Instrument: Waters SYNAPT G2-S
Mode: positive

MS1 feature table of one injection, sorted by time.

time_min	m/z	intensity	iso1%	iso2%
5.73	163.075	3.4e3	-	-
5.73	345.187	2.4e3	-	-
5.79	195.137	3.2e3	-	-
5.79	393.149	3.0e3	-	-
5.79	219.101	5.0e2	-	-
5.85	425.141	3.2e3	-	-
5.85	259.132	2.2e3	-	-
5.85	211.132	1.9e3	-	-
5.85	373.146	1.2e3	-	-
5.93	231.101	3.4e3	-	-
5.93	311.145	2.9e3	-	-
5.93	306.188	2.2e3	-	-
5.93	221.116	2.2e3	-	-
5.93	327.165	2.1e3	-	-
5.93	486.232	1.8e3	-	-
5.93	223.132	1.6e3	-	-
5.93	274.092	8.1e2	-	-
5.99	229.158	3.7e3	-	-
5.99	169.102	2.8e3	-	-
5.99	423.163	2.8e3	-	-
5.99	243.138	1.9e3	-	-
5.99	149.060	1.8e3	-	-
5.99	473.198	1.4e3	-	-
5.99	279.120	1.3e3	-	-
5.99	207.138	8.2e2	-	-
6.07	245.117	3.7e3	-	-
6.07	219.138	2.8e3	-	-
6.07	205.122	2.0e3	-	-
6.07	236.168	1.6e3	-	-
6.07	289.140	1.4e3	-	-
6.07	410.268	1.2e3	-	-
6.07	239.126	1.1e3	-	-
6.07	199.112	1.1e3	-	-
6.13	427.157	3.4e3	-	-
6.13	168.102	3.2e3	-	-
6.13	217.159	3.0e3	-	-
6.13	433.144	1.8e3	-	-
6.13	499.213	1.6e3	-	-
6.13	159.081	1.4e3	-	-
6.21	272.209	2.5e3	-	-
6.21	118.066	2.3e3	-	-
6.21	223.096	2.2e3	-	-
6.21	161.060	2.1e3	-	-
6.21	225.163	2.0e3	-	-
6.21	335.221	1.6e3	-	-
6.27	334.200	3.0e3	-	-
6.27	217.031	2.3e3	-	-
6.27	275.126	2.2e3	-	-
6.27	429.149	1.7e3	-	-
6.27	215.143	1.6e3	-	-
6.33	221.153	3.7e3	-	-
6.33	205.158	3.2e3	-	-
6.33	297.220	2.5e3	-	-
6.33	397.255	2.0e3	-	-
6.33	360.182	1.9e3	-	-
6.33	179.106	1.7e3	-	-
6.33	194.118	1.3e3	-	-
6.33	433.191	1.3e3	-	-
6.33	491.262	1.2e3	-	-
6.33	497.199	1.1e3	-	-
6.41	325.199	2.8e3	-	-
6.41	239.163	2.2e3	-	-
6.47	501.229	2.7e3	-	-
6.56	401.212	3.6e3	-	-
6.56	175.112	3.1e3	-	-
6.56	397.183	3.0e3	-	-
6.56	503.224	2.9e3	-	-
6.56	135.081	2.6e3	-	-
6.56	411.234	2.5e3	-	-
6.56	327.143	2.4e3	-	-
6.56	241.195	2.3e3	-	-
6.56	425.214	2.3e3	-	-
6.56	163.112	2.3e3	-	-
6.56	297.182	2.0e3	-	-
6.56	497.234	1.4e3	-	-
6.56	557.291	1.3e3	-	-
6.62	265.141	3.7e3	-	-
6.62	395.205	3.7e3	-	-
6.62	299.236	3.1e3	-	-
6.62	165.070	3.1e3	-	-
6.62	247.169	2.8e3	-	-
6.62	137.060	2.5e3	-	-
6.62	425.178	2.5e3	-	-
6.62	152.063	2.3e3	-	-
6.62	377.193	2.0e3	-	-
6.62	307.152	1.8e3	-	-
6.62	259.169	1.7e3	-	-
6.62	379.174	1.7e3	-	-
6.62	173.096	1.5e3	-	-
6.62	191.143	1.4e3	-	-
6.62	251.163	1.3e3	-	-
6.62	551.242	1.2e3	-	-
6.62	259.205	8.3e2	-	-
6.70	371.256	3.6e3	-	-
6.70	553.260	3.6e3	-	-
6.70	382.258	3.4e3	-	-
6.70	277.216	2.9e3	-	-
6.70	249.185	2.5e3	-	-
6.70	337.161	2.4e3	-	-
6.70	109.102	2.3e3	-	-
6.70	261.147	2.2e3	-	-
6.70	319.152	2.1e3	-	-
6.70	249.148	2.1e3	-	-
6.70	305.136	1.3e3	-	-
6.76	263.163	3.3e3	-	-
6.76	339.177	3.0e3	-	-
6.76	413.265	2.8e3	-	-
6.76	433.182	2.3e3	-	-
6.76	353.229	1.9e3	-	-
6.76	549.303	1.7e3	-	-
6.76	393.188	1.6e3	-	-
6.76	287.164	1.3e3	-	-
6.76	389.193	1.2e3	-	-
6.82	271.169	3.5e3	-	-
6.82	307.189	3.4e3	-	-
6.82	235.169	3.1e3	-	-
6.82	193.122	3.0e3	-	-
6.82	407.203	2.3e3	-	-
6.82	203.143	2.2e3	-	-
6.82	261.184	1.9e3	-	-
6.82	163.076	1.2e3	-	-
6.90	379.209	3.2e3	-	-
6.90	215.105	3.1e3	-	-
6.90	481.204	3.1e3	-	-
6.90	495.220	2.9e3	-	-
6.90	319.189	2.9e3	-	-
6.90	363.178	2.8e3	-	-
6.90	177.127	2.6e3	-	-
6.90	275.163	2.5e3	-	-
6.90	541.296	2.2e3	-	-
6.90	563.350	2.0e3	-	-
6.90	439.228	2.0e3	-	-
6.90	333.167	1.9e3	-	-
6.90	281.225	1.9e3	-	-
6.90	517.241	1.7e3	-	-
6.90	361.198	1.6e3	-	-
6.90	367.209	1.6e3	-	-
6.90	351.214	1.5e3	-	-
6.90	351.177	1.5e3	-	-
6.90	141.019	1.4e3	-	-
6.90	333.205	1.2e3	-	-
6.90	327.161	1.1e3	-	-
6.90	207.101	1.1e3	-	-
6.90	291.194	1.1e3	-	-
6.90	243.174	9.6e2	-	-
6.96	207.174	3.4e3	-	-
6.96	309.203	3.4e3	-	-
6.96	365.193	3.2e3	-	-
6.96	391.208	3.0e3	-	-
6.96	531.292	3.0e3	-	-
6.96	539.279	3.0e3	-	-
6.96	171.117	2.9e3	-	-
6.96	440.196	2.7e3	-	-
6.96	463.192	2.7e3	-	-
6.96	309.167	2.7e3	-	-
6.96	175.148	2.4e3	-	-
6.96	347.183	2.2e3	-	-
6.96	189.127	2.0e3	-	-
6.96	509.233	1.9e3	-	-
6.96	179.143	1.9e3	-	-
6.96	521.270	1.8e3	-	-
6.96	391.283	1.7e3	-	-
6.96	373.198	1.3e3	-	-
6.96	337.197	1.3e3	-	-
7.04	381.314	2.8e3	-	-
7.04	217.121	2.7e3	-	-
7.04	149.133	2.6e3	-	-
7.04	172.976	2.2e3	-	-
7.04	575.356	1.9e3	-	-
7.04	375.213	1.8e3	-	-
7.04	317.174	1.6e3	-	-
7.04	523.250	1.6e3	-	-
7.04	421.219	1.4e3	-	-
7.04	429.243	1.4e3	-	-
7.04	137.133	1.3e3	-	-
7.04	487.227	1.1e3	-	-
7.10	213.164	3.4e3	-	-
7.10	305.172	2.9e3	-	-
7.10	213.146	2.4e3	-	-
7.10	291.157	2.3e3	-	-
7.10	467.224	2.2e3	-	-
7.10	263.200	2.0e3	-	-
7.10	207.138	1.7e3	-	-
7.10	525.263	1.3e3	-	-
7.10	481.239	1.2e3	-	-
7.10	405.260	1.1e3	-	-
7.18	325.162	3.6e3	-	-
7.18	389.267	1.9e3	-	-
7.18	469.274	1.8e3	-	-
7.18	480.275	1.4e3	-	-
7.24	519.256	2.4e3	-	-
7.24	229.195	1.4e3	-	-
7.24	217.195	1.0e3	-	-
7.24	527.317	7.0e2	-	-
7.24	181.072	5.1e2	-	-
7.30	155.086	1.6e3	-	-
7.30	191.180	1.4e3	-	-
7.30	471.254	1.0e3	-	-
7.30	515.271	9.8e2	-	-
7.30	357.203	7.0e2	-	-
